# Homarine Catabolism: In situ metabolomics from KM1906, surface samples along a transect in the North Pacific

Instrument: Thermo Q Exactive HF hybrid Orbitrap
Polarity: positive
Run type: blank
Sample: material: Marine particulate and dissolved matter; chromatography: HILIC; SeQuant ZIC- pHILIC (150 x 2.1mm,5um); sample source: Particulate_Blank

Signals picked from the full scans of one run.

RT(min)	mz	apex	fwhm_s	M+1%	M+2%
15.07	135.102	3.6e4	42	-	-
15.07	226.034	3.2e4	16	-	-
15.07	285.990	2.6e4	6	-	-
15.09	543.942	4.8e4	32	-	-
15.09	228.232	2.9e4	21	-	-
15.10	73.066	2.5e4	13	-	-
15.12	73.077	4.3e4	17	-	-
15.12	67.042	3.3e4	22	-	-
15.12	648.886	2.9e4	10	-	-
15.12	208.127	2.9e4	26	-	-
15.12	236.074	2.6e4	9	-	-
15.13	225.038	3.8e4	8	-	-
15.13	302.998	3.7e4	5	-	-
15.13	183.994	3.5e4	30	-	-
15.13	398.968	3.2e4	18	-	-
15.13	229.016	3.2e4	11	-	-
15.15	140.067	5.2e4	113	-	-
15.15	647.885	4.3e4	31	-	-
15.15	104.050	4.0e4	14	-	-
15.16	83.038	6.8e4	24	-	-
15.16	105.034	3.3e4	17	-	-
15.16	209.154	2.6e4	5	-	-
15.18	83.018	7.3e4	32	-	-
15.19	80.980	5.2e4	18	-	-
15.19	183.033	3.5e4	10	-	-
15.19	372.989	2.7e4	5	-	-
15.21	195.025	8.5e4	59	-	-
15.21	354.099	3.6e4	5	-	-
15.21	455.963	3.2e4	4	-	-
15.21	102.029	3.0e4	24	-	-
15.22	123.113	3.4e4	5	-	-
15.22	279.002	3.1e4	9	-	-
15.24	329.965	4.5e4	62	-	-
15.24	278.995	3.6e4	12	-	-
15.24	456.959	3.4e4	8	-	-
15.24	178.023	3.1e4	10	-	-
15.24	525.895	2.4e4	6	-	-
15.25	440.996	3.4e4	14	-	-
15.25	199.180	3.1e4	9	-	-
15.27	229.199	3.9e4	20	-	-
15.27	88.051	3.7e4	27	-	-
15.27	123.394	3.7e4	14	-	-
15.27	213.972	3.6e4	11	-	-
15.29	178.083	4.1e4	8	-	-
15.29	543.942	3.9e4	7	-	-
15.29	136.062	3.3e4	22	-	-
15.29	247.960	2.9e4	12	-	-
15.30	241.004	3.4e4	11	-	-
15.30	162.985	3.3e4	22	-	-
15.32	212.939	3.3e4	12	-	-
15.33	97.040	6.3e4	6	-	-
15.33	96.056	3.9e4	19	-	-
15.33	501.950	2.9e4	8	-	-
15.33	118.986	2.8e4	6	-	-
15.35	197.995	4.3e4	72	-	-
15.35	110.072	3.6e4	18	-	-
15.35	253.016	3.4e4	10	-	-
15.35	354.099	3.1e4	9	-	-
15.36	297.049	4.3e4	18	-	-
15.36	143.003	3.4e4	6	-	-
15.36	164.136	2.8e4	4	-	-
15.36	199.053	2.7e4	14	-	-
15.36	74.033	2.6e4	7	-	-
15.38	159.030	6.8e4	32	-	-
15.38	60.067	2.9e4	14	-	-
15.38	86.097	2.8e4	15	-	-
15.38	111.067	2.4e4	9	-	-
15.39	137.056	4.3e4	41	-	-
15.39	81.521	3.5e4	11	-	-
15.39	248.170	3.4e4	5	-	-
15.39	142.123	3.1e4	12	-	-
15.39	123.539	2.8e4	32	-	-
15.39	279.002	2.8e4	5	-	-
15.41	227.510	5.0e4	42	-	-
15.41	105.045	4.2e4	17	-	-
15.41	214.972	3.1e4	17	-	-
15.42	199.169	4.5e4	27	-	-
15.42	272.970	3.3e4	5	-	-
15.42	99.988	3.1e4	51	-	-
15.42	106.038	3.1e4	7	-	-
15.44	91.543	8.2e4	22	-	-
15.44	77.039	5.3e4	140	-	-
15.44	122.689	4.1e4	98	-	-
15.44	261.006	3.8e4	18	-	-
15.44	84.056	3.2e4	41	-	-
15.44	649.883	3.1e4	13	-	-
15.44	225.038	3.0e4	8	-	-
15.44	234.186	2.7e4	12	-	-
15.45	142.048	4.8e4	9	-	-
15.45	229.072	3.6e4	11	-	-
15.45	228.232	3.6e4	5	-	-
15.45	99.067	3.4e4	26	-	-
15.45	353.982	3.3e4	21	-	-
15.45	628.909	2.8e4	7	-	-
15.45	340.083	2.7e4	5	-	-
15.47	160.181	6.1e4	54	-	-
15.47	219.048	4.6e4	83	-	-
15.47	260.009	4.2e4	99	-	-
15.47	278.995	3.7e4	8	-	-
15.47	302.998	3.1e4	11	-	-
